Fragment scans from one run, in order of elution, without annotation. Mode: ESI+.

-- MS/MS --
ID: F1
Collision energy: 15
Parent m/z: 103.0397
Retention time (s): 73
M/Z;int
50.254;65
62.180;54
63.112;40
85.736;40
99.418;100

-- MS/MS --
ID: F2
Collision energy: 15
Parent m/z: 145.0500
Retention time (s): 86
M/Z;int
60.522;50
64.904;41
90.770;39
125.906;100

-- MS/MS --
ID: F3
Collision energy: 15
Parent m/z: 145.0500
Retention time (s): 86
M/Z;int
88.320;100
142.314;81

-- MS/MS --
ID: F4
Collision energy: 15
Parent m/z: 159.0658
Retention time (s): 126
M/Z;int
114.505;100

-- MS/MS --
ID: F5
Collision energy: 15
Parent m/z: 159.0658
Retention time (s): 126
M/Z;int
144.932;100
148.036;27

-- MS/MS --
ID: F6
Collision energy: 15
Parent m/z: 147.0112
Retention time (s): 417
M/Z;int
58.591;100
66.073;76

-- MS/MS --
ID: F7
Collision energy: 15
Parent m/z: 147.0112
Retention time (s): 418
M/Z;int
53.876;100
134.568;81

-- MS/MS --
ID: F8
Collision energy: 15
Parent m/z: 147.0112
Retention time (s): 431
M/Z;int
81.093;73
118.146;52
123.867;82
133.893;100

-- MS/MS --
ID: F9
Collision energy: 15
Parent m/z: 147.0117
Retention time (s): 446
M/Z;int
92.983;53
121.087;45
126.908;72
142.988;100

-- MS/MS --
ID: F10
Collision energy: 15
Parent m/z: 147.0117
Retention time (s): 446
M/Z;int
77.962;100
95.213;79

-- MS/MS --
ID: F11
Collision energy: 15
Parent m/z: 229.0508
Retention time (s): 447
M/Z;int
144.189;66
145.902;54
147.853;100
151.898;91
184.824;69
191.806;43
205.100;57
220.049;46

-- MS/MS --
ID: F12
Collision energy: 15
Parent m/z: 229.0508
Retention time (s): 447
M/Z;int
104.026;100
112.078;71
190.096;71
207.956;47

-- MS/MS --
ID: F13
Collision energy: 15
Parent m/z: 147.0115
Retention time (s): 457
M/Z;int
67.880;77
78.068;100
81.058;65
91.047;54
111.968;73

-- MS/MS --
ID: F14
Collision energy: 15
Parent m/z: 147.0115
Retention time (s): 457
M/Z;int
110.309;64
116.558;100

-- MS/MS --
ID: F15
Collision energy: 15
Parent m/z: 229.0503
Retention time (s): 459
M/Z;int
57.058;66
82.983;43
89.899;100
95.082;26
153.931;40
154.135;32
155.072;30
164.950;28
193.016;43
198.122;32
203.206;28
213.113;30
222.115;45

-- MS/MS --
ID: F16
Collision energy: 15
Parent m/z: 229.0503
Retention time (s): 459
M/Z;int
75.298;42
82.394;86
103.253;53
119.508;44
119.553;77
139.167;50
145.807;61
170.364;100

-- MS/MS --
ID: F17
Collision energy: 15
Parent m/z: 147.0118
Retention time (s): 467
M/Z;int
53.051;69
81.005;100
104.051;51
142.829;22

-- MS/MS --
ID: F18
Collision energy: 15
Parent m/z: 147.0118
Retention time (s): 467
M/Z;int
84.961;95
96.109;60
133.312;100

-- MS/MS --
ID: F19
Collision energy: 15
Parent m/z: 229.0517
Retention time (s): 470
M/Z;int
50.972;100
51.079;57
66.887;68
72.986;78
72.997;89
119.962;57
138.985;70
166.948;84
186.014;73
187.009;84
207.897;41

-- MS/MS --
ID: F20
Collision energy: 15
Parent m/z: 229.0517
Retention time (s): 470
M/Z;int
121.972;65
185.931;100
210.013;62
220.138;73
221.035;69

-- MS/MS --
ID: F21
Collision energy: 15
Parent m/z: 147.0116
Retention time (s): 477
M/Z;int
57.965;64
84.960;100
85.120;30
108.025;44
135.166;85

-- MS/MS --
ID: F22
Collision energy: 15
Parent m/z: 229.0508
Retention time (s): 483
M/Z;int
63.051;83
110.068;100
181.046;83
224.213;48

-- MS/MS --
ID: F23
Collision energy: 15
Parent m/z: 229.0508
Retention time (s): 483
M/Z;int
91.447;63
118.065;54
179.435;51
220.928;100

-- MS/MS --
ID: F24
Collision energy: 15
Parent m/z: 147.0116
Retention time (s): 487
M/Z;int
63.902;82
65.006;61
100.116;91
100.906;61
103.138;100

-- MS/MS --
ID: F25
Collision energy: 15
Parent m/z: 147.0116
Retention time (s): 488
M/Z;int
81.038;39
92.691;42
117.765;100
141.531;53
142.043;39

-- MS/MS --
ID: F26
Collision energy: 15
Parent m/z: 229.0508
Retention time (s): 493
M/Z;int
66.933;46
70.889;68
76.083;44
94.943;100
169.937;56
176.904;37
188.154;63
192.975;37
193.241;51
213.032;44

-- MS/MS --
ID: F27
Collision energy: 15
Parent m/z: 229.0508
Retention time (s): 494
M/Z;int
69.955;31
167.873;23
185.078;69
223.766;100
223.884;18

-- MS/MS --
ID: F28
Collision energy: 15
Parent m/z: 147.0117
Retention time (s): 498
M/Z;int
50.835;17
54.027;32
68.275;24
72.514;100
77.803;21
81.652;59
85.238;18
97.406;20
99.252;28
103.404;24
106.542;17
110.824;32
113.720;28
116.439;32
117.142;66
127.649;17
132.174;22
133.418;32
142.642;16

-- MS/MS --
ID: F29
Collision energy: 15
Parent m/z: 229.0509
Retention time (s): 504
M/Z;int
56.070;70
90.967;74
107.033;34
123.147;100
131.100;87
143.927;74
160.106;41
162.127;41
184.023;65
203.254;41

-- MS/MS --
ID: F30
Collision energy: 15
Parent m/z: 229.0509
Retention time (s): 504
M/Z;int
129.221;61
223.795;100

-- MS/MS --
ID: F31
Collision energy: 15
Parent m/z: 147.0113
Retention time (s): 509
M/Z;int
66.757;100
74.231;58
92.554;98
94.190;28
97.067;66
98.666;74
112.820;50
113.221;42
121.596;54
138.086;84
140.587;34
145.076;28

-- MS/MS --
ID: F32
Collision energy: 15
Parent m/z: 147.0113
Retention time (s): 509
M/Z;int
110.353;52
111.665;54
121.834;100
128.051;76
135.395;66

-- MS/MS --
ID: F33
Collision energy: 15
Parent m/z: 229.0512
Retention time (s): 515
M/Z;int
55.970;32
98.942;38
99.124;36
122.990;44
151.057;38
161.948;40
175.942;100
196.904;62
197.133;40

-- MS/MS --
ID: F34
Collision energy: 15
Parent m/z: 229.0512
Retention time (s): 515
M/Z;int
52.914;46
95.000;91
123.053;74
126.152;46
184.100;100

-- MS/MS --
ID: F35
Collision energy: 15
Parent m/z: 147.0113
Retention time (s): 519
M/Z;int
53.313;54
56.781;37
57.847;44
72.202;100
72.723;46
81.352;49
87.167;68
93.919;78
97.821;37
102.930;48
107.218;37
121.304;100
137.398;76

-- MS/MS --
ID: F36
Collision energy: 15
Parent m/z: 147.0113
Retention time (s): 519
M/Z;int
55.877;100
72.741;89

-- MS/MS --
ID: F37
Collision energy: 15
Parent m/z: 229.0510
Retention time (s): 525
M/Z;int
62.003;64
74.885;85
112.072;63
124.054;100
187.115;91
188.062;73
200.790;58
214.133;58
215.163;70

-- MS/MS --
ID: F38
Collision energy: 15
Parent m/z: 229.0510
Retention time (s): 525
M/Z;int
165.948;61
168.101;55
180.966;100

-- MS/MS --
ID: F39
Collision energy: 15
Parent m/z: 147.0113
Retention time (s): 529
M/Z;int
50.943;38
51.525;31
54.322;99
58.056;41
65.009;46
67.402;25
69.604;64
76.203;34
80.501;46
80.755;53
102.683;31
104.437;36
112.659;26
113.255;71
120.412;100
129.392;26
138.677;25
141.417;25
144.731;46

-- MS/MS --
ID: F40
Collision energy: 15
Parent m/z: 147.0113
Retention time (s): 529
M/Z;int
132.086;100

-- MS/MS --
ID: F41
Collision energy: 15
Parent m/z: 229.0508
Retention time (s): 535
M/Z;int
58.066;62
68.934;59
117.142;43
134.867;43
138.089;54
168.106;41
180.167;70
180.917;51
182.874;43
184.926;51
191.211;41
215.090;100

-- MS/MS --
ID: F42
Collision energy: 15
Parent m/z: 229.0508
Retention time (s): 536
M/Z;int
161.721;57
194.118;57
198.800;100
211.181;68
223.511;68

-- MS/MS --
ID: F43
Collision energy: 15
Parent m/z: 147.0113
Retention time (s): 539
M/Z;int
63.042;42
70.897;49
76.967;37
81.881;65
82.911;100
86.096;33
88.898;41

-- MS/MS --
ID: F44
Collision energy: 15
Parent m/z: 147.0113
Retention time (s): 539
M/Z;int
56.938;40
63.603;48
70.543;40
73.222;100
99.237;50
123.061;75
128.842;75

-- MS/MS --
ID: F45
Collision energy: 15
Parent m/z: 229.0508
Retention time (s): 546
M/Z;int
75.948;90
125.938;55
151.000;100
155.860;83
167.163;86
173.789;68
173.819;86
226.205;69

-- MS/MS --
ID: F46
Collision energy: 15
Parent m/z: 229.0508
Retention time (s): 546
M/Z;int
153.006;31
178.125;25
187.834;23
190.055;22
211.753;100

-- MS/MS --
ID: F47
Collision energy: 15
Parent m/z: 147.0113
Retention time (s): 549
M/Z;int
52.020;84
83.116;100
88.022;52
105.981;48
116.033;50
121.071;43
128.928;34
141.950;73

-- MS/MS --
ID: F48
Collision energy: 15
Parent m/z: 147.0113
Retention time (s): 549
M/Z;int
68.075;54
84.729;100
115.616;68
116.759;47

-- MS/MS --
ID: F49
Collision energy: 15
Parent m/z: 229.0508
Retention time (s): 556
M/Z;int
69.011;74
69.953;35
78.958;33
108.082;37
112.095;33
140.002;30
147.176;100
152.080;63
155.076;35
173.985;43
202.156;33
212.111;33
221.047;33

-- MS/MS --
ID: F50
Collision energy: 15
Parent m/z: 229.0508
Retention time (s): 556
M/Z;int
57.917;100
64.265;74
82.459;71
135.883;90
163.631;81
203.699;100
211.997;76

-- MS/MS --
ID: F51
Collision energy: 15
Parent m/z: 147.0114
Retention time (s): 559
M/Z;int
62.974;100
65.952;91
99.990;67
115.107;45

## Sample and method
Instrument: Waters SYNAPT G2-S
